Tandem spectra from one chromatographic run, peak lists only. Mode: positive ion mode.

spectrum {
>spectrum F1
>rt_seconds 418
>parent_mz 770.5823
290.234;1.00
590.514;0.64
278.234;0.44
572.503;0.39
308.244;0.37
591.515;0.36
181.137;0.21
376.310;0.20
291.219;0.19
300.279;0.19
573.500;0.17
93.035;0.14
574.522;0.13
309.248;0.12
}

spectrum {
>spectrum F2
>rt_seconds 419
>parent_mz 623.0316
623.032;1.00
540.004;0.87
477.985;0.34
558.014;0.28
393.962;0.19
475.989;0.19
455.982;0.17
413.971;0.14
415.967;0.12
331.943;0.11
541.005;0.10
351.950;0.08
289.930;0.06
457.978;0.05
}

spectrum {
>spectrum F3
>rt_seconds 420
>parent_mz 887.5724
885.556;1.00
575.264;0.74
887.571;0.72
576.269;0.34
515.241;0.20
547.275;0.07
577.272;0.07
516.246;0.07
869.565;0.06
473.228;0.06
429.371;0.05
827.546;0.04
487.243;0.03
593.273;0.03
}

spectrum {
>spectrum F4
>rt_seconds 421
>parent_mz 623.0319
623.032;1.00
540.003;0.86
477.985;0.31
558.015;0.29
475.989;0.17
393.963;0.17
455.982;0.17
413.970;0.12
415.965;0.11
331.943;0.10
541.006;0.09
351.950;0.07
289.930;0.06
457.979;0.05
}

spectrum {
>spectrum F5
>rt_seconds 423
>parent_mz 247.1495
124.057;1.00
148.059;0.20
165.089;0.11
107.028;0.09
125.059;0.08
189.090;0.05
149.061;0.03
83.024;0.03
136.006;0.02
}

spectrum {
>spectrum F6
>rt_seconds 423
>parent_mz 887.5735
885.557;1.00
575.264;0.77
887.573;0.71
576.268;0.34
515.241;0.19
547.266;0.10
516.245;0.07
869.565;0.06
577.269;0.06
593.274;0.04
870.562;0.04
473.235;0.04
827.550;0.04
828.554;0.03
}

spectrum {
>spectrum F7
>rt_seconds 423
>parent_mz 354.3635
354.364;1.00
284.282;0.42
285.282;0.05
102.059;0.04
95.050;0.02
}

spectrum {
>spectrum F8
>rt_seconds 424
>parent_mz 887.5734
885.558;1.00
887.572;0.71
575.263;0.63
576.268;0.31
515.238;0.17
516.248;0.07
547.269;0.06
869.563;0.06
473.228;0.05
577.274;0.05
827.553;0.04
825.539;0.04
487.242;0.04
870.569;0.03
}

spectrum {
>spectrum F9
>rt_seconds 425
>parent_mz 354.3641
354.364;1.00
284.282;0.55
285.280;0.14
116.076;0.07
223.072;0.05
}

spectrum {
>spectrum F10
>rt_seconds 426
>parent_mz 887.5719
885.557;1.00
887.571;0.77
575.264;0.61
576.267;0.24
515.241;0.17
516.243;0.08
547.270;0.07
577.271;0.06
473.228;0.04
870.567;0.04
869.567;0.04
459.214;0.03
827.543;0.03
825.547;0.03
}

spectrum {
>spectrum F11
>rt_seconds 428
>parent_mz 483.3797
483.379;1.00
95.051;0.09
287.223;0.09
233.170;0.08
277.164;0.06
191.158;0.06
423.362;0.06
189.141;0.06
175.125;0.05
261.206;0.05
109.070;0.05
133.074;0.05
135.088;0.05
149.069;0.05
}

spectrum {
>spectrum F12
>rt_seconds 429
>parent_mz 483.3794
483.378;1.00
135.088;0.17
149.068;0.14
233.172;0.11
287.227;0.10
149.107;0.09
121.072;0.09
107.054;0.08
191.160;0.08
481.263;0.07
161.109;0.07
177.141;0.06
95.052;0.06
189.140;0.06
}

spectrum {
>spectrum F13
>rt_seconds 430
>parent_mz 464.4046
464.403;1.00
436.411;0.43
446.392;0.24
226.162;0.18
254.157;0.15
437.416;0.13
292.289;0.09
447.403;0.07
299.050;0.06
123.086;0.06
255.164;0.05
149.107;0.05
418.399;0.05
236.148;0.05
}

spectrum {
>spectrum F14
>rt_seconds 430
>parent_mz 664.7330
664.736;1.00
352.384;0.21
495.258;0.19
661.465;0.11
607.393;0.10
551.328;0.09
353.393;0.06
439.199;0.06
496.264;0.06
177.030;0.05
646.718;0.05
650.606;0.05
662.425;0.04
622.028;0.04
}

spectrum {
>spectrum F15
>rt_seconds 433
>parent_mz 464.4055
464.405;1.00
436.408;0.38
226.163;0.27
446.396;0.23
254.160;0.17
225.025;0.13
292.288;0.10
112.055;0.10
236.146;0.09
437.410;0.07
447.401;0.07
208.148;0.06
418.401;0.06
419.407;0.06
}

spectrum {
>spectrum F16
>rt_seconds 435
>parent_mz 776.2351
355.060;1.00
299.050;0.51
371.092;0.44
359.018;0.41
223.045;0.38
356.060;0.37
284.996;0.29
429.083;0.23
357.059;0.19
372.094;0.15
281.037;0.14
300.049;0.13
341.010;0.13
225.024;0.13
}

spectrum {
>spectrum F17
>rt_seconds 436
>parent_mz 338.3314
256.247;1.00
88.040;0.76
102.058;0.60
97.068;0.44
97.030;0.40
95.050;0.32
116.076;0.32
135.088;0.32
121.072;0.30
107.053;0.30
338.328;0.26
111.048;0.25
109.071;0.20
86.026;0.20
}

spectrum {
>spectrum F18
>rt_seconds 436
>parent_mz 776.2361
355.060;1.00
299.049;0.49
359.018;0.37
356.061;0.37
371.093;0.29
223.044;0.26
429.082;0.24
284.995;0.20
357.059;0.19
360.018;0.12
281.035;0.11
445.114;0.11
300.049;0.11
430.083;0.10
}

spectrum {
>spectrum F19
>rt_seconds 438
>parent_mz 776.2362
355.060;1.00
299.048;0.46
359.017;0.34
356.061;0.33
371.091;0.31
223.045;0.30
429.084;0.23
357.057;0.23
284.995;0.22
341.006;0.12
372.094;0.12
361.016;0.11
360.020;0.11
149.018;0.10
}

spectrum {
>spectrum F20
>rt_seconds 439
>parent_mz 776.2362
355.061;1.00
299.049;0.58
356.060;0.33
359.020;0.33
371.095;0.32
223.046;0.28
357.060;0.20
284.997;0.19
300.048;0.17
225.023;0.14
429.083;0.12
149.018;0.12
167.032;0.11
415.032;0.10
}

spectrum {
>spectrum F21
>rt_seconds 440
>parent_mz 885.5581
885.558;1.00
575.264;0.12
437.190;0.07
722.631;0.06
827.549;0.05
576.272;0.04
593.274;0.04
825.535;0.03
547.266;0.03
487.250;0.02
515.234;0.02
883.597;0.01
438.195;0.01
855.540;0.01
}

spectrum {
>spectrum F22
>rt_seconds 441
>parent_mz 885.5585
885.558;1.00
575.267;0.12
437.188;0.08
576.262;0.06
722.631;0.05
593.279;0.05
547.269;0.05
825.537;0.04
438.192;0.04
827.555;0.02
826.547;0.02
828.560;0.02
515.242;0.02
592.263;0.02
}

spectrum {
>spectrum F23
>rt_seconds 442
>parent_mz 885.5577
885.558;1.00
575.266;0.14
437.190;0.08
722.632;0.06
593.276;0.05
576.268;0.05
547.268;0.04
827.548;0.04
592.265;0.03
825.532;0.03
826.542;0.02
515.240;0.02
883.631;0.02
723.634;0.01
}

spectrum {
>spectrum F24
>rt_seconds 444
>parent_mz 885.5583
885.558;1.00
575.263;0.15
437.188;0.14
722.627;0.10
593.273;0.07
576.269;0.06
515.246;0.05
547.267;0.04
826.534;0.04
827.556;0.04
825.537;0.03
828.553;0.03
438.199;0.03
592.250;0.02
}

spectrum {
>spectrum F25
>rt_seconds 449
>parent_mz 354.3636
354.364;1.00
102.059;0.10
88.039;0.05
116.074;0.03
71.046;0.03
223.074;0.03
125.068;0.03
}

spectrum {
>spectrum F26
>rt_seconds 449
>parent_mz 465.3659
465.366;1.00
225.024;0.07
95.050;0.04
463.291;0.04
299.049;0.04
209.058;0.04
463.224;0.03
81.035;0.03
424.336;0.03
}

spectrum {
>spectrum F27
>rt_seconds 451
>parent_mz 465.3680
465.366;1.00
299.052;0.09
463.257;0.09
70.027;0.07
163.124;0.06
225.028;0.05
149.108;0.05
109.066;0.04
137.105;0.04
463.335;0.04
}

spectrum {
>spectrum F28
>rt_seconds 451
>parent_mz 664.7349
664.734;1.00
352.384;0.21
495.262;0.11
353.387;0.09
551.327;0.05
607.394;0.04
662.487;0.04
439.197;0.04
646.724;0.04
496.260;0.03
661.488;0.03
552.331;0.03
643.490;0.02
356.374;0.02
}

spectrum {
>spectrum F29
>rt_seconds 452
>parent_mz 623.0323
623.032;1.00
540.004;0.86
477.985;0.34
558.015;0.29
393.963;0.21
475.990;0.20
455.983;0.17
413.970;0.15
415.966;0.15
331.942;0.12
541.006;0.09
351.949;0.08
289.930;0.07
457.979;0.06
}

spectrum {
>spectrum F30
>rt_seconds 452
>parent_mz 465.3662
465.365;1.00
463.299;0.07
225.026;0.04
70.027;0.04
299.047;0.04
95.052;0.04
407.242;0.04
235.112;0.04
463.389;0.04
137.066;0.04
}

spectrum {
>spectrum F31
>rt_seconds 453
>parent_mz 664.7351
664.734;1.00
352.384;0.31
353.386;0.09
495.263;0.09
661.502;0.09
662.496;0.08
356.377;0.08
646.721;0.07
552.330;0.04
647.736;0.03
650.637;0.03
349.219;0.03
338.365;0.03
177.066;0.03
}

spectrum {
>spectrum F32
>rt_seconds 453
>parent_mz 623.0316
623.032;1.00
540.004;0.83
477.984;0.31
558.015;0.27
393.962;0.20
475.989;0.19
455.982;0.17
413.970;0.13
415.965;0.11
331.943;0.09
541.006;0.09
457.977;0.06
351.951;0.06
289.929;0.06
}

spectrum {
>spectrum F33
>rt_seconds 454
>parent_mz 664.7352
664.735;1.00
352.382;0.19
495.259;0.10
661.496;0.09
353.385;0.07
662.509;0.07
646.722;0.06
356.380;0.06
439.198;0.05
496.256;0.04
551.322;0.04
552.331;0.03
300.277;0.03
264.257;0.02
}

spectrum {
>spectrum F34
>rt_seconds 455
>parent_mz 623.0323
623.032;1.00
540.004;0.94
477.985;0.40
558.015;0.31
393.963;0.27
475.989;0.23
455.983;0.20
415.966;0.16
331.942;0.13
541.006;0.12
413.971;0.12
351.951;0.08
289.931;0.07
457.977;0.06
}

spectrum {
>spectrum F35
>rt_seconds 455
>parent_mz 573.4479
573.449;1.00
317.196;0.61
411.355;0.19
571.463;0.12
318.197;0.09
307.141;0.07
412.356;0.06
473.357;0.06
570.571;0.05
}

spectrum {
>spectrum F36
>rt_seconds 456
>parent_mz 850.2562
355.060;1.00
371.093;0.35
299.047;0.31
359.020;0.31
356.064;0.26
429.081;0.23
357.058;0.22
223.045;0.21
372.093;0.14
281.038;0.12
284.996;0.12
225.024;0.11
300.047;0.10
430.079;0.10
}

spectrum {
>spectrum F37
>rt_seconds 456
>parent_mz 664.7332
664.734;1.00
352.385;0.28
661.499;0.12
662.507;0.10
353.389;0.08
495.264;0.07
551.318;0.07
193.098;0.07
439.197;0.04
349.227;0.04
496.269;0.04
662.591;0.03
383.130;0.03
647.725;0.03
}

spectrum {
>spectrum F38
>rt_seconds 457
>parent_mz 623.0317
623.031;1.00
540.003;0.83
477.984;0.34
558.014;0.25
393.963;0.21
455.982;0.20
475.990;0.20
413.969;0.13
541.008;0.11
415.968;0.10
331.942;0.10
351.949;0.08
620.708;0.07
353.946;0.06
}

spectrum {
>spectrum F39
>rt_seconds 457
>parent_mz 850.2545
355.060;1.00
371.093;0.35
356.062;0.30
359.020;0.30
299.048;0.26
429.083;0.21
223.045;0.19
284.995;0.17
372.092;0.15
430.086;0.14
357.059;0.13
445.116;0.12
360.022;0.10
300.051;0.09
}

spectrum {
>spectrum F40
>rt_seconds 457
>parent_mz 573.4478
573.446;1.00
317.198;0.44
411.354;0.21
318.200;0.10
571.498;0.10
412.359;0.07
195.075;0.06
319.207;0.05
123.085;0.05
169.065;0.04
553.444;0.04
}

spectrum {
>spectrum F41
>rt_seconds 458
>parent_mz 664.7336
664.734;1.00
352.383;0.28
662.503;0.14
661.510;0.12
353.389;0.09
495.260;0.09
193.099;0.07
551.323;0.06
237.092;0.05
607.386;0.04
439.194;0.04
661.467;0.03
661.632;0.03
552.329;0.03
}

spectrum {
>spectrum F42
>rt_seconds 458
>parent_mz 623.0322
623.031;1.00
540.004;0.96
477.984;0.38
558.015;0.29
393.964;0.25
475.990;0.22
455.983;0.21
413.970;0.14
415.965;0.14
331.941;0.11
351.950;0.10
541.006;0.09
620.708;0.06
457.980;0.06
}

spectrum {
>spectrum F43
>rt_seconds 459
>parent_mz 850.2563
355.059;1.00
371.092;0.40
299.049;0.38
359.019;0.37
356.061;0.36
223.044;0.23
429.082;0.23
284.997;0.18
357.058;0.18
372.093;0.14
430.084;0.13
341.007;0.11
360.021;0.11
300.051;0.10
}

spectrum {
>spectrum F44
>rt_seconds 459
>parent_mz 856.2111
856.215;1.00
357.059;0.41
355.060;0.35
356.061;0.34
299.050;0.19
358.059;0.18
360.020;0.18
371.091;0.16
373.089;0.16
361.018;0.13
301.048;0.13
359.057;0.12
359.021;0.10
372.095;0.10
}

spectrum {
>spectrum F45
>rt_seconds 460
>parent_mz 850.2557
355.060;1.00
371.092;0.36
299.048;0.34
356.061;0.33
359.020;0.33
429.084;0.26
223.045;0.20
357.058;0.18
284.997;0.16
372.094;0.14
360.018;0.13
297.069;0.11
445.115;0.10
300.048;0.09
}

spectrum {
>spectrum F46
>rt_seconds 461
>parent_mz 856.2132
856.210;1.00
357.058;0.39
358.059;0.27
355.059;0.26
356.063;0.17
223.044;0.15
299.053;0.13
225.024;0.12
301.050;0.12
373.091;0.11
286.992;0.11
266.985;0.10
361.013;0.10
360.020;0.10
}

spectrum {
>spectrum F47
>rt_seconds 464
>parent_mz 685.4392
685.436;1.00
664.625;0.36
280.252;0.24
262.240;0.16
665.623;0.14
646.608;0.13
298.258;0.11
263.223;0.09
683.526;0.07
683.642;0.07
683.483;0.06
250.236;0.06
281.255;0.06
384.379;0.06
}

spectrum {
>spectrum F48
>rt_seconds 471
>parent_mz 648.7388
648.739;1.00
608.420;0.19
609.429;0.07
237.092;0.04
645.501;0.04
249.129;0.03
211.075;0.02
617.453;0.02
646.527;0.02
}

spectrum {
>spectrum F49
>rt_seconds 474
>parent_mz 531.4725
531.469;1.00
529.455;0.74
528.508;0.20
529.513;0.10
283.247;0.08
149.113;0.04
513.442;0.04
90.941;0.04
}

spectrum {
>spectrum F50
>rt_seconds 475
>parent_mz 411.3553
411.354;1.00
107.056;0.14
275.258;0.12
135.089;0.10
175.087;0.08
95.050;0.07
237.089;0.07
157.074;0.07
121.072;0.06
109.072;0.06
163.126;0.06
409.179;0.06
149.109;0.05
147.091;0.05
}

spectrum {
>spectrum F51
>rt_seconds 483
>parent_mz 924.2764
355.060;1.00
371.092;0.54
359.017;0.36
356.061;0.35
429.082;0.34
299.049;0.27
284.997;0.23
223.044;0.22
357.058;0.17
372.092;0.15
445.113;0.14
360.019;0.13
373.081;0.10
297.069;0.10
}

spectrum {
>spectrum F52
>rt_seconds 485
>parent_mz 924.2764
355.061;1.00
371.093;0.43
356.061;0.34
429.082;0.31
359.016;0.29
299.050;0.26
357.059;0.17
284.995;0.16
430.084;0.15
223.045;0.14
360.018;0.13
373.086;0.12
445.116;0.12
341.005;0.12
}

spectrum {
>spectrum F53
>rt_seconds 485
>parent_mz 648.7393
648.740;1.00
645.478;0.04
646.513;0.04
646.585;0.04
193.100;0.04
645.431;0.03
}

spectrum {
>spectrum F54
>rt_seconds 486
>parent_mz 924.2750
355.061;1.00
371.093;0.44
429.082;0.40
299.051;0.36
359.020;0.32
356.060;0.31
223.046;0.22
284.996;0.21
357.060;0.20
445.111;0.16
372.091;0.15
430.080;0.15
373.082;0.12
360.018;0.11
}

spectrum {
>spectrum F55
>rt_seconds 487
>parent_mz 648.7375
648.739;1.00
193.100;0.09
645.580;0.05
645.492;0.05
237.094;0.04
181.059;0.04
121.041;0.03
646.464;0.03
163.048;0.03
221.098;0.03
123.016;0.03
}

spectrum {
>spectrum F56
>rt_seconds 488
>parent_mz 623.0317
623.032;1.00
540.004;0.82
477.984;0.36
558.014;0.30
393.963;0.20
455.982;0.18
475.990;0.16
413.971;0.14
415.967;0.13
351.950;0.10
541.003;0.10
331.941;0.10
620.708;0.09
289.933;0.06
}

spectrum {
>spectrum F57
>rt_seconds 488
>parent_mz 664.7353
664.734;1.00
352.386;0.27
353.385;0.10
646.721;0.05
661.543;0.05
551.322;0.05
495.261;0.04
662.563;0.04
650.569;0.04
491.369;0.03
662.459;0.03
662.608;0.03
662.528;0.02
647.737;0.02
}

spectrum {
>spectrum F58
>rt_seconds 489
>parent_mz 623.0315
623.032;1.00
540.004;0.95
477.985;0.44
558.015;0.29
475.989;0.26
455.982;0.23
393.962;0.23
620.705;0.14
413.970;0.14
415.965;0.14
541.007;0.10
331.942;0.10
351.951;0.09
289.930;0.06
}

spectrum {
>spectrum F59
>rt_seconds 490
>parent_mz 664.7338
664.735;1.00
352.384;0.18
353.389;0.07
495.263;0.06
646.723;0.05
661.545;0.04
662.565;0.03
647.719;0.03
661.477;0.03
650.563;0.03
662.486;0.03
179.082;0.02
551.326;0.02
}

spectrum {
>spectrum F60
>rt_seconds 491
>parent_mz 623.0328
623.032;1.00
540.003;0.92
477.984;0.36
558.013;0.28
475.991;0.23
393.964;0.20
455.982;0.19
413.969;0.14
415.965;0.13
541.006;0.12
620.709;0.12
331.943;0.11
351.952;0.10
457.977;0.07
}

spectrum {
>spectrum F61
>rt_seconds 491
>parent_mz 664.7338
664.734;1.00
352.385;0.22
353.390;0.10
661.542;0.04
662.547;0.04
646.725;0.03
551.331;0.03
661.466;0.03
496.278;0.03
495.261;0.03
647.726;0.02
356.371;0.02
191.076;0.02
491.365;0.02
}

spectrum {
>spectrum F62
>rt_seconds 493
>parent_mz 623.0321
623.032;1.00
540.004;0.91
477.986;0.36
558.013;0.30
393.963;0.20
455.982;0.17
475.988;0.16
620.706;0.14
413.969;0.12
541.008;0.10
331.943;0.10
351.950;0.10
415.965;0.09
559.020;0.05
}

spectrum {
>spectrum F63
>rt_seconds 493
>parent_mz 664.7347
664.734;1.00
352.384;0.26
551.331;0.06
646.724;0.06
661.486;0.05
353.388;0.05
495.264;0.04
662.617;0.04
356.371;0.03
357.383;0.03
647.721;0.03
437.193;0.03
439.197;0.02
662.535;0.02
}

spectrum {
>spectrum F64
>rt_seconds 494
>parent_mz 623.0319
623.032;1.00
540.004;0.99
477.986;0.45
558.015;0.29
393.963;0.28
475.989;0.22
455.982;0.21
620.707;0.19
413.973;0.17
415.967;0.15
331.942;0.13
351.951;0.12
541.008;0.12
457.979;0.08
}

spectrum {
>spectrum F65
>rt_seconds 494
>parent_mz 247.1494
124.056;1.00
148.059;0.21
165.087;0.16
149.062;0.07
107.028;0.06
189.092;0.06
125.061;0.05
83.024;0.05
245.133;0.04
}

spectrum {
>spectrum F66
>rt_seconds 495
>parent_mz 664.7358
664.736;1.00
352.385;0.38
495.266;0.29
551.329;0.27
496.264;0.12
607.390;0.10
439.197;0.07
353.389;0.07
440.201;0.07
661.536;0.06
552.330;0.05
647.724;0.05
646.716;0.05
662.345;0.04
}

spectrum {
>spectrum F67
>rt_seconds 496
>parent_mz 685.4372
685.438;1.00
685.590;0.01
}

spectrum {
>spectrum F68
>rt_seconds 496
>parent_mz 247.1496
124.057;1.00
148.060;0.32
107.028;0.14
125.061;0.08
165.089;0.07
189.092;0.04
83.023;0.03
}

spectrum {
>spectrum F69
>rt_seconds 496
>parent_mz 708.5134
551.329;1.00
607.389;0.85
495.263;0.83
663.457;0.63
608.395;0.49
552.330;0.43
664.456;0.42
496.266;0.28
439.199;0.14
665.460;0.13
609.400;0.13
553.331;0.07
497.265;0.06
706.593;0.06
}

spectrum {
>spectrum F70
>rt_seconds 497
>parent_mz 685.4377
685.437;1.00
}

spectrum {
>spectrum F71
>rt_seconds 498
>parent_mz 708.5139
551.327;1.00
607.389;0.95
495.261;0.79
663.454;0.66
608.394;0.42
552.330;0.40
664.457;0.31
496.266;0.27
439.197;0.18
609.399;0.11
665.460;0.10
553.331;0.08
497.267;0.05
440.203;0.03
}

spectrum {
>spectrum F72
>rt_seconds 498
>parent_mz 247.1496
124.057;1.00
148.060;0.23
107.028;0.11
165.088;0.10
125.060;0.05
83.026;0.05
149.062;0.05
230.120;0.03
}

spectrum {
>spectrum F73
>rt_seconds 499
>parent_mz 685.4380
685.438;1.00
}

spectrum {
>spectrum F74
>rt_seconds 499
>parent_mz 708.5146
607.391;1.00
551.327;0.97
495.263;0.91
663.456;0.72
608.395;0.45
552.330;0.37
664.458;0.35
496.268;0.30
439.198;0.18
553.333;0.08
609.396;0.07
665.461;0.06
497.268;0.05
440.203;0.04
}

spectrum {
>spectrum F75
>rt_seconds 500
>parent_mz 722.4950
685.437;1.00
686.441;0.27
551.327;0.13
495.262;0.12
607.391;0.11
663.454;0.06
552.330;0.06
608.394;0.04
496.265;0.04
664.459;0.03
}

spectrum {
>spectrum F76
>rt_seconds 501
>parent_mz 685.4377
685.438;1.00
}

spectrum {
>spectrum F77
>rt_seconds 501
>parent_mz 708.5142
551.327;1.00
607.392;0.89
495.263;0.79
663.455;0.62
608.394;0.39
552.329;0.37
496.266;0.30
664.460;0.29
439.198;0.16
665.462;0.09
553.336;0.07
609.399;0.06
497.271;0.05
440.199;0.03
}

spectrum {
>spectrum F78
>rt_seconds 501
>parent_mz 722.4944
685.438;1.00
686.441;0.29
551.327;0.13
495.263;0.12
607.391;0.11
663.454;0.07
608.394;0.05
552.331;0.05
496.266;0.04
664.458;0.04
439.197;0.02
}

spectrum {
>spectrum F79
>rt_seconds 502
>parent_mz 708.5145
551.327;1.00
607.391;0.92
495.263;0.87
663.454;0.73
608.395;0.39
552.332;0.36
664.457;0.32
496.266;0.27
439.197;0.16
665.460;0.09
609.398;0.08
553.334;0.07
440.201;0.06
497.274;0.04
}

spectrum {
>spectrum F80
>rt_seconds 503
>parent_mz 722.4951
685.438;1.00
686.442;0.29
551.327;0.13
495.263;0.12
607.391;0.11
663.453;0.06
608.394;0.05
552.330;0.04
496.266;0.04
664.458;0.03
439.197;0.03
}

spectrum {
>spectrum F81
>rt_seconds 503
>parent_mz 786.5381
124.057;1.00
551.326;0.35
607.392;0.24
495.263;0.19
663.453;0.18
552.332;0.11
608.394;0.10
125.057;0.09
664.459;0.08
496.265;0.07
122.066;0.02
609.396;0.02
665.463;0.02
}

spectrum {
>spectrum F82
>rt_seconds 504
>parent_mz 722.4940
685.437;1.00
686.441;0.28
551.327;0.14
495.262;0.13
607.390;0.13
663.455;0.08
552.331;0.06
608.394;0.05
496.266;0.04
664.458;0.04
439.198;0.02
}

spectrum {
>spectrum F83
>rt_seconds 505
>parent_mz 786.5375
124.057;1.00
607.390;0.37
551.328;0.33
495.263;0.22
663.456;0.22
608.393;0.18
552.330;0.14
664.459;0.12
125.059;0.10
496.268;0.10
439.197;0.04
609.403;0.04
665.463;0.03
553.329;0.03
}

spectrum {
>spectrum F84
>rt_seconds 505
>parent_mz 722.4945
685.437;1.00
686.441;0.30
495.262;0.19
551.327;0.17
607.390;0.14
663.455;0.09
552.330;0.07
608.395;0.06
496.267;0.06
664.458;0.04
439.198;0.04
}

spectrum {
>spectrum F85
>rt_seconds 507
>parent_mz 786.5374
124.057;1.00
551.328;0.33
607.390;0.31
495.263;0.26
663.456;0.20
608.396;0.12
552.333;0.10
664.458;0.10
496.266;0.08
125.058;0.07
439.194;0.04
123.061;0.04
553.335;0.03
122.066;0.03
}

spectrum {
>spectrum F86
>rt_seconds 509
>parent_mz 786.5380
124.057;1.00
551.326;0.35
607.391;0.31
495.262;0.26
663.454;0.25
552.331;0.13
664.458;0.13
608.395;0.12
125.058;0.09
496.265;0.08
439.200;0.04
665.463;0.03
609.393;0.02
123.062;0.02
}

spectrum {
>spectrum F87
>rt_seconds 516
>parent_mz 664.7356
664.733;1.00
352.382;0.26
495.264;0.20
551.324;0.16
552.331;0.07
646.732;0.06
353.388;0.06
607.389;0.06
439.201;0.06
608.402;0.04
661.503;0.03
647.722;0.03
496.268;0.03
662.571;0.03
}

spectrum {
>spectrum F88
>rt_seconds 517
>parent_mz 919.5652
919.563;1.00
591.255;0.38
622.276;0.32
506.263;0.23
578.286;0.23
901.545;0.20
902.556;0.18
579.286;0.17
535.241;0.13
563.267;0.12
491.242;0.12
592.273;0.11
604.267;0.11
564.257;0.10
}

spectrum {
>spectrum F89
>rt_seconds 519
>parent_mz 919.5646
919.566;1.00
591.260;0.50
578.290;0.34
622.281;0.23
592.262;0.23
901.556;0.23
902.562;0.18
563.262;0.17
604.266;0.17
579.290;0.14
549.249;0.13
477.254;0.13
536.243;0.13
535.233;0.12
}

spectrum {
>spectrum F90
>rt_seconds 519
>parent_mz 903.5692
903.569;1.00
520.246;0.40
606.288;0.29
607.291;0.26
575.263;0.24
885.562;0.22
886.560;0.18
661.306;0.18
901.554;0.12
492.241;0.11
662.312;0.10
519.242;0.10
593.276;0.10
887.570;0.09
}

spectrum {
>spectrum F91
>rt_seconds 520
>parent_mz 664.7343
664.736;1.00
352.384;0.31
495.259;0.14
551.331;0.09
647.724;0.08
439.192;0.07
353.384;0.07
607.394;0.06
646.727;0.06
356.372;0.04
552.333;0.04
662.564;0.04
496.274;0.04
608.396;0.04
}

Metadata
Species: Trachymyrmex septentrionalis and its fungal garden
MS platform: impact HD
Study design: Extracts of Trachymyrmex septentrionalis fungus gardens were collected on sampling trips in New Jersey (2017) and North Carolina (2019) and profiled by LC-MS/MS. The design is observational, comparing sampling region and garden chamber, with blanks, QC and standards included.
Material: fungus garden
Extract: dichloromethane:methanol 2:1
Latitude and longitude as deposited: 39.69 N, 74.55 W
Study: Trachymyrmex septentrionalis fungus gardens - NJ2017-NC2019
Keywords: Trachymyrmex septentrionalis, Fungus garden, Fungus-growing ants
